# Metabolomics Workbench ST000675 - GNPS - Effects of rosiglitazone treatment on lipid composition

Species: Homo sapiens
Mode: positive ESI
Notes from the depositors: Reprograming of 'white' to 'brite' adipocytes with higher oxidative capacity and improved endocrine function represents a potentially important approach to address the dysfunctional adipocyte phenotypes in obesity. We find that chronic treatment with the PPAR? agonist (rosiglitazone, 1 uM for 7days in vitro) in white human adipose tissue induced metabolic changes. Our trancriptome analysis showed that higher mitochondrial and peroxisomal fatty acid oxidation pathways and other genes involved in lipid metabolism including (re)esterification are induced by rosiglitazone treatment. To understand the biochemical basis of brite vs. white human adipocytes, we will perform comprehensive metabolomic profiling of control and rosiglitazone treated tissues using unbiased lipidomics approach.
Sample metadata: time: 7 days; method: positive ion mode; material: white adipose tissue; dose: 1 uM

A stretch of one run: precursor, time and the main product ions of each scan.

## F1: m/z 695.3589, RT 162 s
59.0633;9.3
310.2862;2.1
580.5448;14.9
633.0719;3.0
651.2494;4.1
695.3596;100.0

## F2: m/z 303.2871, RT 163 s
88.1134;32.4
89.0632;14.9
138.9679;100.0
139.0077;14.0
163.0794;20.2
181.0125;22.6
182.9823;16.0
183.0358;16.0
198.9237;16.7
199.0318;16.7
199.0637;16.7
220.9662;17.6
243.0656;24.6
286.2345;13.3

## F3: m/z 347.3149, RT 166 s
98.9879;39.8
175.9917;13.3
209.0429;14.5
246.1616;15.7
252.9930;71.7
330.0099;100.0

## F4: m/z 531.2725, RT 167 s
119.0863;48.9
133.0654;8.8
235.1486;3.4
243.1017;2.4
263.1290;8.3
307.1223;4.0
397.2032;11.4
411.1804;5.9
531.2742;100.0

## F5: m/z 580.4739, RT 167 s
89.0566;5.8
177.1084;8.2
283.1816;18.2
520.1912;14.1
534.3013;7.1
563.4496;100.0
580.4774;78.6

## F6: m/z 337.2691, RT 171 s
59.0643;12.2
194.0928;5.1
201.0473;12.1
216.9494;42.4
236.1451;4.7
254.1508;21.5
279.0919;33.7
295.2224;4.2
337.2712;100.0

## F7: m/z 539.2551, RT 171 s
107.0529;7.1
115.0554;1.3
141.0686;1.5
159.0808;20.9
175.0184;11.5
231.0867;1.9
539.2571;100.0

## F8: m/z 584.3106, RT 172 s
107.0481;5.4
115.0471;3.8
131.0819;4.5
159.0798;19.9
175.0079;3.5
231.0838;4.7
483.1869;3.8
483.2064;4.8
539.2566;72.4
539.2857;6.1
584.3140;100.0

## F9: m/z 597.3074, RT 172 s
59.0633;5.3
430.7723;2.2
455.1237;13.8
455.1503;16.1
597.3082;100.0

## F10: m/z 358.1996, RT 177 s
229.0457;9.8
256.9626;10.2
269.0571;4.1
341.0948;100.0
358.1998;10.4

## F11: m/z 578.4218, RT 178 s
119.0849;20.9
120.0893;11.9
236.1516;4.1
263.1316;7.2
264.1308;5.6
399.2015;7.1
412.1936;6.4
532.2778;10.4
533.2817;100.0
561.4021;10.7
578.4226;5.4

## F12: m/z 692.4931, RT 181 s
309.2810;67.7
675.4631;69.0
675.4955;15.0
692.4899;100.0

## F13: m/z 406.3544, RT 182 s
207.0275;8.2
223.0639;10.8
240.1357;5.5
281.0547;7.8
283.2660;100.0
323.2077;9.6
346.0278;5.8
389.1103;6.1
389.3262;15.4

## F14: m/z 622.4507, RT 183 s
239.1482;8.0
283.2644;17.1
605.4216;100.0
622.4556;71.4

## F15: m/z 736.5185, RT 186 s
309.2811;3.0
482.2198;2.3
676.4819;2.7
676.5168;5.6
719.4929;55.4
736.5281;100.0

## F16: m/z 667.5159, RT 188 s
309.2092;25.7
323.1455;1.0
323.2241;24.3
341.2356;1.1
383.2498;4.7
607.5004;24.6
667.5150;100.0

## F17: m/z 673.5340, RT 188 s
329.2440;100.0
367.2851;24.4
389.2603;7.1
613.4974;7.7
673.5375;64.4

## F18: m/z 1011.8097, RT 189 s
309.2108;7.5
383.2464;5.9
635.4633;5.4
667.5134;79.8
667.5494;4.5
727.5370;18.8
951.6868;3.3
1011.8049;100.0

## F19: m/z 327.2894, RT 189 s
57.0391;2.7
57.0768;6.1
98.9866;24.6
152.0649;16.3
153.0727;9.9
163.0688;3.1
168.0599;3.1
174.9956;19.0
215.0240;13.4
233.0390;5.8
251.0020;23.1
251.0502;13.8
253.2576;3.8
327.2897;100.0

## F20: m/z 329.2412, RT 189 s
62.0638;1.1
98.9856;15.6
139.1062;1.2
174.9907;4.7
176.9907;3.4
215.0222;1.0
250.9963;1.6
252.9975;5.2
253.0145;1.1
329.2439;100.0

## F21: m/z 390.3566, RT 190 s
313.2770;29.3
316.2264;4.9
330.2499;100.0
349.0561;20.6
355.2856;20.8
390.3620;68.2

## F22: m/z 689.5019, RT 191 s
569.2220;12.6
629.4627;42.0
629.4819;100.0
648.4422;6.7
689.5111;45.7

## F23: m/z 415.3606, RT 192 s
88.1154;14.5
97.1079;8.0
119.0850;10.6
151.0752;36.6
191.1125;9.6
309.2788;100.0
330.2414;6.6
355.1055;6.8
355.2311;5.1

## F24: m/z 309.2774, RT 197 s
123.1174;2.5
127.0828;2.5
207.0508;12.9
267.1722;11.0
309.2769;100.0

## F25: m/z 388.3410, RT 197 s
135.1141;6.0
247.2491;9.2
265.2582;9.1
309.2776;100.0
371.2229;7.7
371.3126;57.7
388.3414;21.3

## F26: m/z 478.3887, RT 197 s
88.1150;79.4
478.3862;100.0

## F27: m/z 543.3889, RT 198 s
309.2778;100.0
483.1917;4.8
543.3926;89.1

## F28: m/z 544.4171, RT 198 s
111.0446;5.1
309.2788;64.8
310.2819;40.8
499.3655;100.0
544.4138;6.0

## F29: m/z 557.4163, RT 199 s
59.0631;24.6
283.0518;3.9
309.2851;13.5
405.2110;23.3
497.2710;10.3
513.2921;10.5
557.4145;100.0

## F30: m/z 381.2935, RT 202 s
154.9279;100.0
172.9395;52.8
172.9473;17.6
216.9383;78.9

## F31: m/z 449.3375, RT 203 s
59.0635;35.7
240.9968;3.5
286.9257;2.9
300.9791;7.8
366.1793;4.3
432.3632;2.3
449.3324;100.0

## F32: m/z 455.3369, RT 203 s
247.2384;13.8
265.2582;4.8
414.2726;59.6
455.3351;100.0

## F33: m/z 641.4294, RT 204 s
59.0621;22.4
219.1778;100.0
551.1543;32.8
565.4054;24.9

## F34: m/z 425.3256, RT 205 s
128.9531;15.4
149.0227;24.9
172.9803;55.8
216.9631;100.0
302.9716;82.7
304.9746;23.7
305.1164;11.9
343.2198;12.6
408.3418;96.0

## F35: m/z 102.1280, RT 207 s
58.0683;6.5
60.0483;85.4
60.0846;12.2
74.1009;5.2
102.1298;100.0

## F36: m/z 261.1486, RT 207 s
98.9773;90.5
99.9765;23.7
99.9855;23.7
140.0030;74.8
141.0079;28.2
159.0003;10.0
159.0302;39.9
160.0369;100.0

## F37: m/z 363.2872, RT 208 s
198.9729;21.4
242.9547;12.6
251.0514;16.0
259.0314;3.3
321.2025;3.6
363.2862;100.0

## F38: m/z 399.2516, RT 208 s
59.0706;5.1
123.0781;1.8
133.1053;3.8
147.1169;12.0
256.9601;15.9
275.2008;11.0
298.1942;2.9
299.1620;38.6
338.9699;39.1
338.9984;6.1
339.0218;12.2
341.1900;6.1
399.2473;100.0

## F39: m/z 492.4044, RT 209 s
102.1299;90.5
149.0229;5.4
251.0544;35.6
307.1116;45.2
363.1776;90.6
369.0091;25.7
397.0809;20.0
399.0591;6.7
411.0878;11.3
411.1131;4.5
419.2346;100.0
457.1555;7.1
475.2975;69.6
492.4107;50.7

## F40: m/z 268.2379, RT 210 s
59.0534;15.3
84.0834;27.3
106.9675;11.7
108.0776;14.8
117.0942;15.4
121.0645;9.4
125.1011;9.5
126.0921;15.9
127.0503;9.6
143.1540;100.0
149.0234;45.1
209.0981;16.4
251.1403;18.0
251.1788;36.0

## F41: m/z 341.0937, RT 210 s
152.0578;4.4
152.0651;13.2
296.9166;24.5
341.0891;100.0

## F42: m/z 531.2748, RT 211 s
91.0580;2.2
119.0861;42.0
133.0678;9.9
397.1956;20.1
531.2709;100.0

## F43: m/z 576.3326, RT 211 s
119.0854;24.4
133.0644;8.8
235.1439;7.2
243.0990;4.6
397.1954;4.3
411.1725;8.0
531.2705;100.0
576.3282;93.8

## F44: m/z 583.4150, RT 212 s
183.1139;4.1
219.1779;5.6
283.2018;5.0
379.2460;5.8
510.1812;5.4
510.1956;18.0
565.4091;29.0
566.2079;11.9
566.2522;100.0
583.4114;85.4

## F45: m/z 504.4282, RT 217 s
88.1097;5.8
133.0652;25.7
164.0855;4.8
165.0841;19.1
205.1235;10.6
391.2845;7.4
428.3685;100.0
446.3625;81.2

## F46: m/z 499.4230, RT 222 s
59.0649;26.2
259.0913;27.4
327.2866;7.7
373.9684;72.1
413.2752;26.0
464.3259;36.7
482.3948;9.4
499.4273;100.0

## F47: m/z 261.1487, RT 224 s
98.9766;100.0
99.9782;30.1
140.0029;27.0
141.0044;28.3
158.9979;15.0
159.0338;28.1
160.0002;14.4
160.0377;37.4
201.0260;11.8
201.0662;14.7

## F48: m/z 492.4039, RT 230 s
102.1295;99.3
251.0437;35.2
307.1019;9.0
307.1100;27.5
363.1714;100.0
368.9986;12.1
397.0791;10.7
411.0968;7.7
415.3162;14.6
419.2351;72.1
457.1667;7.7
475.1820;15.6
475.2996;99.3
492.4099;72.7

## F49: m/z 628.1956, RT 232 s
207.0327;9.5
223.0650;23.2
266.9986;24.0
281.0518;25.6
297.0778;8.1
341.0190;22.0
355.0717;88.8
371.1011;100.0
429.0880;15.6
445.1143;24.2
593.1584;10.4
611.1569;4.4
628.1928;65.7

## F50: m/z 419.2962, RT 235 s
71.0873;4.6
109.0678;4.7
135.0867;12.6
149.0245;6.6
157.1076;4.5
163.1088;6.9
205.1577;18.2
261.1763;5.9
358.9936;27.5
365.3197;27.7
383.3294;20.8
419.3003;100.0

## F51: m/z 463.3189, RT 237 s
147.0642;2.4
194.9201;5.4
341.0247;5.4
342.0112;3.6
430.0897;15.2
445.3737;3.4
446.1090;6.2
446.1307;6.2
463.3168;100.0

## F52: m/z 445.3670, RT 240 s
165.0930;66.8
203.1074;20.6
205.1198;8.3
280.9680;26.6
296.9922;22.4
371.2966;19.5
382.9587;11.3
383.0637;11.3
385.0302;25.5
385.3044;11.3
410.3356;23.4
427.3472;86.6
427.3663;100.0
430.1698;9.0

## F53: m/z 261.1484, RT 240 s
98.9764;100.0
99.9780;24.6
139.9971;58.2
159.0350;62.0
160.0089;7.8
160.0366;31.1

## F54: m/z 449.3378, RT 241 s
59.0612;22.0
59.0682;11.3
449.3375;100.0

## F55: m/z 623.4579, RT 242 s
59.0627;8.9
623.4558;100.0

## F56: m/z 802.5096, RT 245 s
59.0631;4.0
184.0630;4.7
617.5169;10.8
802.5157;100.0

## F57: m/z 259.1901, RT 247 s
98.9760;48.9
157.9759;6.2
158.0140;100.0
180.9783;5.3
181.0138;6.6
199.0368;15.2
200.0933;5.6
200.1283;6.9
242.1424;9.9

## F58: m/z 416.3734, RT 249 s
88.1140;29.3
107.0889;4.4
191.1084;5.8
337.3140;21.9
399.2450;6.3
399.2803;9.8
399.3235;100.0
416.3710;25.8

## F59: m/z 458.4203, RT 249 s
59.0682;5.4
88.1089;7.7
88.1165;31.8
159.1227;22.1
161.1294;22.2
175.1487;9.3
398.3022;35.0
423.3593;36.1
423.3899;24.0
441.2482;29.4
441.3289;22.1
441.3808;14.7
441.4060;22.1
458.4243;100.0

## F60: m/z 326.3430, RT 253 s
57.0742;2.2
59.0509;2.7
88.1140;8.5
163.0746;2.7
243.1266;4.5
284.2885;2.4
309.2279;24.5
326.3432;100.0

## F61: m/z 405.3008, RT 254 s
71.0909;37.8
113.1353;8.3
127.1412;6.6
149.0228;56.3
222.8779;24.2
238.9169;9.0
241.0240;9.1
256.9652;9.4
285.0637;9.9
298.9645;10.1
300.9506;6.8
324.9517;10.5
345.0209;3.6
405.2954;100.0

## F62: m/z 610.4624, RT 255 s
133.1099;11.6
145.1093;6.7
197.1333;6.3
211.1463;6.5
221.0785;6.1
266.9955;16.5
283.2013;15.7
355.0758;38.0
361.2492;12.8
427.2966;20.8
565.3914;85.6
565.4135;94.5
593.2785;81.8
610.4614;100.0

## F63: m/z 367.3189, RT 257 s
88.1153;7.1
89.1185;4.8
175.0123;4.8
220.9683;2.7
255.1709;2.9
263.0182;13.0
266.1070;4.5
279.0890;8.8
280.1003;21.4
297.9158;3.6
307.1797;4.0
308.9410;8.0
309.1792;3.2
367.3201;100.0

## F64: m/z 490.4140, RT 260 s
83.0821;9.1
100.1126;100.0
149.0158;4.9
191.1043;9.2
259.1366;8.6
432.3390;11.1
434.1633;5.6

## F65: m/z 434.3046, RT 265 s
173.0821;3.0
187.0982;1.4
188.1082;2.3
201.1067;2.1
216.1377;14.3
378.2415;16.2
390.0000;1.7
416.2918;1.4
417.1545;6.0
417.1831;1.7
417.3003;1.7
418.2754;1.4
419.2735;6.5
434.3065;100.0

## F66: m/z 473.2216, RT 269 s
147.0212;10.0
147.1178;4.0
165.0309;4.2
229.0040;4.8
305.0352;5.0
361.0971;10.9
417.1602;100.0
473.2231;45.8

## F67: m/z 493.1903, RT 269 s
141.0748;4.1
144.0537;1.5
159.0792;6.7
175.0357;2.5
205.0385;3.6
223.0532;27.0
241.0569;7.8
279.1194;9.4
287.0279;13.4
368.8779;3.6
432.9674;2.6
437.1289;15.7
493.1912;100.0

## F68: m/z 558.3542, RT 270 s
117.0695;8.6
292.2617;16.4
396.3259;100.0
558.3541;12.3

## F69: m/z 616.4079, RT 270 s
59.0646;16.7
498.1537;5.8
557.1538;4.1
557.1771;4.1
616.4106;100.0

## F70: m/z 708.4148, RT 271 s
88.0762;3.1
88.1149;13.9
708.4194;100.0

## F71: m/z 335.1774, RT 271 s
145.1014;4.3
175.0273;5.6
213.1565;7.0
215.1372;3.5
223.0538;23.3
243.1782;20.6
256.9653;11.6
271.2032;4.0
271.2125;14.4
277.1357;6.0
279.1134;21.1
281.1192;12.1
283.1445;10.0
335.1823;100.0

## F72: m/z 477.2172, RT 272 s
215.1413;11.1
223.0500;14.2
271.2060;18.2
279.1141;26.8
305.0332;16.5
335.1763;49.0
361.0953;35.4
417.1587;100.0
477.2203;7.7

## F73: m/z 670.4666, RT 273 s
280.0988;10.9
625.3215;25.9
625.3531;24.5
625.3973;12.2
625.4177;6.8
629.3099;28.7
653.2988;20.8
653.4449;4.2
670.4661;100.0

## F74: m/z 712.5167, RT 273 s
88.1147;41.2
89.1129;18.0
621.3336;19.0
643.2861;100.0
644.2755;19.4
644.3000;32.3
644.3184;19.4
659.4658;9.8
694.3515;60.3

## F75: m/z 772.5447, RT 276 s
152.0745;0.8
152.1067;2.8
152.1222;2.4
184.0719;13.3
184.0861;2.7
621.3140;16.7
622.3162;1.1
638.3148;4.0
643.3065;5.9
712.2013;7.4
737.5539;2.2
772.5433;100.0

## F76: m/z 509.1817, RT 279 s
129.0126;1.3
205.0441;2.9
223.0527;24.7
241.0578;2.2
279.1162;3.3
279.1259;1.4
297.1321;2.3
397.0578;8.6
453.1156;27.2
509.1845;100.0

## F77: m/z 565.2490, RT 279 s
223.0530;15.2
271.2098;4.4
279.1161;10.3
313.0553;12.9
314.0533;21.9
335.1762;4.7
391.0980;6.4
392.1006;18.2
397.0644;5.8
453.1230;11.8
469.1479;11.1
470.1492;68.8
509.1846;59.6
565.2449;100.0

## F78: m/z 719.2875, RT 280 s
58.0655;0.6
99.0942;1.2
184.0720;5.9
309.2859;1.7
367.1018;2.4
389.0695;2.0
471.0832;2.2
659.2650;5.7
719.2820;100.0

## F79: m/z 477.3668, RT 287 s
59.0635;20.2
193.0517;1.6
223.0455;3.4
243.1745;2.7
271.2030;3.0
279.1093;3.2
305.0376;2.4
335.1790;6.9
361.0801;2.1
361.1032;4.7
417.0235;1.9
417.1613;14.0
459.3510;3.4
477.3625;100.0

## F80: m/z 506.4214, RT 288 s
88.1137;100.0
137.0587;8.3
175.1190;8.2
208.1431;9.4
249.1493;9.8
306.2603;8.7
386.3481;17.4
390.3090;10.1
400.3706;8.0
404.3617;13.4
418.3740;55.2
428.3619;16.9
433.1422;11.2
446.3733;62.6

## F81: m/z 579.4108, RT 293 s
221.2200;4.3
239.2291;4.3
239.2406;5.0
268.2653;16.1
372.3281;100.0
534.3564;5.0
579.4059;30.3

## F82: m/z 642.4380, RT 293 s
105.0711;10.2
385.3027;7.3
505.3395;6.3
505.3649;6.3
513.1954;8.5
584.3491;9.0
607.4908;11.5
624.3720;7.0
625.2955;16.4
625.3245;30.4
625.4001;100.0
642.4285;55.2

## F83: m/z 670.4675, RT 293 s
105.0748;5.4
129.0525;12.0
505.3474;23.8
555.3828;25.0
608.2911;26.2
670.4699;100.0

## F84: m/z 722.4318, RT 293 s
101.1065;1.3
102.1296;17.7
621.3110;13.5
621.3311;1.6
722.4264;100.0

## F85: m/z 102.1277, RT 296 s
58.0691;9.4
60.0481;83.5
60.0837;17.2
74.0991;7.1
102.1296;100.0

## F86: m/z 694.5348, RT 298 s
74.0994;18.2
579.5400;100.0

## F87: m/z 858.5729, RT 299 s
59.0629;3.0
643.2798;5.2
773.5192;6.6
796.4960;6.7
798.4716;14.2
858.5718;100.0

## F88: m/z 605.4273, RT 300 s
117.0702;4.1
294.2798;23.4
398.3426;100.0
560.3696;8.9
605.4254;26.3

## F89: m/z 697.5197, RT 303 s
227.1982;5.2
375.2114;3.8
514.4667;20.5
514.4930;3.4
638.4517;25.3
688.9827;2.6
697.5156;100.0

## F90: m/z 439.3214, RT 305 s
59.0626;9.9
81.0692;7.0
135.1160;3.0
149.1315;12.6
173.0767;3.4
379.2822;20.2
421.3202;37.2
439.3243;100.0

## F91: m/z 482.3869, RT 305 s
59.0639;7.8
165.0930;16.8
203.1040;7.7
224.0952;5.5
424.3324;100.0
482.3889;26.4
